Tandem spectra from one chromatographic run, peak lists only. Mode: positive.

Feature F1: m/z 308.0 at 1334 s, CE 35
307.9:100 290.0:7 279.9:72 265.9:31 245.0:7 243.9:43 209.0:5 201.8:10 175.0:3

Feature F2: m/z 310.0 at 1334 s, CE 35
309.9:100 292.1:7 281.9:89 267.8:33 246.9:6 245.8:28 243.9:15 203.9:7 114.0:4

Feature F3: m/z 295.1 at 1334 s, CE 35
277.0:22 258.8:100 240.7:40 222.9:8 162.9:20 144.8:13 126.9:7 122.9:5 114.9:32 96.9:7

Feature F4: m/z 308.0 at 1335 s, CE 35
307.9:100 290.0:9 279.9:84 265.8:38 245.0:7 243.9:42 208.0:4 201.9:10

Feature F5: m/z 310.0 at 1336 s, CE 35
309.9:100 292.0:8 281.9:79 267.8:40 246.9:3 245.9:30 243.9:16 203.9:7 113.9:4

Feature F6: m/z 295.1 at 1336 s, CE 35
277.1:30 259.0:100 258.4:35 240.7:67 222.9:10 162.9:34 144.9:17 126.9:13 114.9:46 96.8:11

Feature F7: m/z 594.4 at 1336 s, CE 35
577.3:8 576.3:100

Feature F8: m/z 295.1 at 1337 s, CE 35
277.0:20 258.8:100 240.7:49 222.9:7 162.8:23 144.9:11 132.9:6 126.9:11 114.9:37 96.8:8

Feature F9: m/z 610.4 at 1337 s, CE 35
593.3:100

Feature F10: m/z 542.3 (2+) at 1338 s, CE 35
610.4:100 609.8:7 592.3:5 533.8:6 477.3:4 456.6:14 448.3:23 325.0:10 294.8:16

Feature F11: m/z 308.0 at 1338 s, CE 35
307.8:100 290.0:7 279.8:74 265.8:32 245.0:8 243.9:42 207.9:3 201.9:13

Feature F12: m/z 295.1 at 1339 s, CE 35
277.1:17 258.8:100 240.6:45 222.9:7 162.8:23 144.9:10 126.8:10 114.9:28 96.8:6

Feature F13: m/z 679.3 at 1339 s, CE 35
661.1:14 647.1:100 643.2:64 629.1:11 619.1:5 611.3:5 522.2:84 508.2:8 490.2:8 464.2:11

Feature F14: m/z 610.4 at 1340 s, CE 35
593.4:100

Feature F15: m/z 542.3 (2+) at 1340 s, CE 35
610.3:100 592.2:8 461.2:6 456.8:9 448.2:28 295.0:17

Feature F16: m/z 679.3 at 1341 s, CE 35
661.1:12 647.2:100 643.2:62 629.2:10 619.2:5 611.2:5 522.2:82 508.1:9 490.1:8 464.3:11

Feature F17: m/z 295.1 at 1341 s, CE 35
276.9:21 258.8:100 240.7:45 239.5:7 222.9:8 162.9:21 144.9:9 126.8:11 114.8:31 96.8:7

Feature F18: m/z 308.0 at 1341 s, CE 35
307.9:100 290.0:8 279.9:75 265.9:32 245.1:8 244.0:40 209.0:4 208.0:4 201.8:11

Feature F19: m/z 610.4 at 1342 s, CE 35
593.3:100

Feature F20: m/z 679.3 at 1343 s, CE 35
661.1:15 647.2:100 643.1:57 629.1:12 619.1:5 603.2:5 522.1:83 508.1:9 490.1:7 464.1:10

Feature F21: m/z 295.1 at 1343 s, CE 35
276.9:42 258.9:100 258.2:13 240.8:52 222.9:10 162.9:26 144.8:16 126.9:10 114.9:36 96.8:10

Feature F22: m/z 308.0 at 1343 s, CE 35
308.0:100 290.9:3 290.0:10 279.9:76 265.9:39 244.9:4 244.0:45 208.0:4 201.8:12

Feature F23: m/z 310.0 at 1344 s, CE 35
310.0:100 292.0:5 281.9:86 267.8:34 247.0:4 245.9:29 244.0:11 208.0:4 203.8:6

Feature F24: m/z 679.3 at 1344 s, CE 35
661.1:11 647.2:100 643.1:59 629.2:13 619.1:5 603.1:5 522.1:80 508.0:8 490.1:10 464.2:11

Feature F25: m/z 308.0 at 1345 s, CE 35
307.9:100 290.0:6 279.9:86 265.9:40 244.9:6 243.9:46 207.9:3 201.9:12

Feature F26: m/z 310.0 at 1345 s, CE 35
309.9:100 292.0:8 281.9:85 267.9:33 246.9:5 245.8:33 243.9:14 203.8:7 201.8:6 114.0:4

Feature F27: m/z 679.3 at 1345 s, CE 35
662.0:14 648.2:100 647.2:27 644.3:46 643.3:10 630.1:9 523.1:54 522.2:24 509.0:8 465.2:8

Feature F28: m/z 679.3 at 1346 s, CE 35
661.1:11 647.1:100 643.1:45 629.2:10 619.2:5 603.2:4 522.2:66 508.2:9 490.1:8 464.2:10

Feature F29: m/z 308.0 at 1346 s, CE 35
307.8:100 290.9:3 290.1:6 279.9:81 265.8:33 245.0:6 243.9:40 208.0:3 202.0:13

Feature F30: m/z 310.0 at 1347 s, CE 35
309.9:100 292.1:5 281.9:85 267.9:33 247.0:4 246.0:23 243.9:13 203.9:8

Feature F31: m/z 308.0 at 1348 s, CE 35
308.0:100 290.1:6 279.9:76 265.8:41 245.0:5 243.9:42 209.1:3 207.9:4 201.8:10

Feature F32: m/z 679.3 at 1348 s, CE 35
661.1:9 647.2:100 643.2:37 629.1:11 619.1:4 611.2:5 522.1:58 508.1:9 490.1:7 464.2:8

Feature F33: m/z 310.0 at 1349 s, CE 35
309.9:100 292.1:8 281.9:81 267.8:32 246.9:4 245.9:31 244.0:14 203.8:7 201.9:3

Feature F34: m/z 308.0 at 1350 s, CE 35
307.9:100 290.9:4 290.1:5 279.9:80 265.8:34 245.0:8 243.9:44 209.0:3 208.0:4 201.9:12

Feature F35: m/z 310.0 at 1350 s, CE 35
309.9:100 292.0:5 281.9:83 267.9:37 247.0:4 246.0:26 243.9:14 203.8:10 202.0:3

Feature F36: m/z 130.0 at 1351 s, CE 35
129.8:100 111.9:1 83.8:24

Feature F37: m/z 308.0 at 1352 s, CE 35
307.9:100 290.1:8 279.9:77 265.8:35 245.0:5 244.0:42 209.0:3 207.9:4 202.0:12

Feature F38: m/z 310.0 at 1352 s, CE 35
310.0:98 292.1:8 281.9:100 267.9:39 246.0:31 243.9:13 203.8:9 201.9:4

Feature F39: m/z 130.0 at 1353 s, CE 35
129.8:100 83.8:24

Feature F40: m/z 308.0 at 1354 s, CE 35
308.0:100 290.9:4 289.9:7 279.9:78 265.8:35 245.1:7 243.9:42 208.9:3 201.8:11

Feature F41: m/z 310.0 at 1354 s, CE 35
310.0:100 292.0:7 281.9:84 267.9:32 245.9:31 243.9:14 203.9:8

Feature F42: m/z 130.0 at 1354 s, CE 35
129.9:100 83.8:25

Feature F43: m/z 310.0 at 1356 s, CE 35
309.9:100 292.0:4 281.9:82 267.8:35 247.0:5 245.9:27 245.2:4 243.9:14 203.8:8 201.8:4

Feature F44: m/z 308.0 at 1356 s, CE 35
307.9:100 290.1:6 280.0:79 265.9:40 244.9:6 244.0:44 208.9:4 208.0:3 201.8:12

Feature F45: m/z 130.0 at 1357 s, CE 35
129.9:100 83.8:24

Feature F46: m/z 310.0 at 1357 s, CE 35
309.8:100 292.1:6 281.8:87 267.8:32 247.0:4 245.9:32 243.9:13 203.8:7 201.9:4 114.0:4

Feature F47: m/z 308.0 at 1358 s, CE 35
307.9:100 290.2:5 279.9:76 265.8:29 245.0:7 243.9:49 209.1:4 201.9:10

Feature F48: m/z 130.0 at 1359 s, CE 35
129.8:100 111.9:1 83.8:23

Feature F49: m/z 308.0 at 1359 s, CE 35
307.9:100 290.9:3 289.9:7 279.9:79 265.8:33 245.0:7 243.9:42 209.0:4 207.9:4 202.0:9

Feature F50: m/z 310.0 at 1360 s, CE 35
309.9:100 292.1:9 281.9:91 267.9:36 246.9:5 245.9:32 243.9:13 203.8:10 113.8:4

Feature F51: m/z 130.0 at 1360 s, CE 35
129.9:100 83.8:25

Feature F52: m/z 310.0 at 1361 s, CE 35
309.9:100 292.1:4 281.9:84 267.8:32 247.0:4 246.0:29 243.9:13 203.8:9 201.9:4 113.9:4

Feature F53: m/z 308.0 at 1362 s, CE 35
307.9:100 290.1:9 279.9:76 265.8:38 245.0:6 243.9:48 208.1:4 201.9:12

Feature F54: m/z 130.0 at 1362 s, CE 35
129.8:100 111.9:1 83.8:24

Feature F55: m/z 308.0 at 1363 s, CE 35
307.9:100 291.1:3 290.1:9 279.9:79 265.9:31 245.0:6 243.9:40 202.0:11

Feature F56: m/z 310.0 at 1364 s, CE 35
309.9:100 292.2:5 281.9:86 268.0:35 247.0:4 246.0:26 243.9:15 203.9:10 202.0:4 114.0:4

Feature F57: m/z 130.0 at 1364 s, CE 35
129.8:100 83.8:25

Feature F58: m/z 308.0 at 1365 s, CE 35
307.9:100 291.0:4 290.1:5 279.8:80 265.8:33 245.0:7 243.9:45 209.0:5 208.0:4 201.9:9

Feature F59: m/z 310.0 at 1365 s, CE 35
309.9:100 292.0:8 281.9:85 267.9:34 247.0:4 246.0:31 244.0:14 203.9:8 201.9:5 113.9:4

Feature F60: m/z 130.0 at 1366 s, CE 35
129.8:100 111.9:1 83.8:24

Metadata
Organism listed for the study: Solanum lycopersicum
Acquired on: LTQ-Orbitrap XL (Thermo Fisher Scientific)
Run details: tissue: fruit; dev stage: stage 3 fruit; isolate: KTP001; organism: Solanum lycopersicum
Data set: Comparison of tomato fruit metabolites among fruit maturation
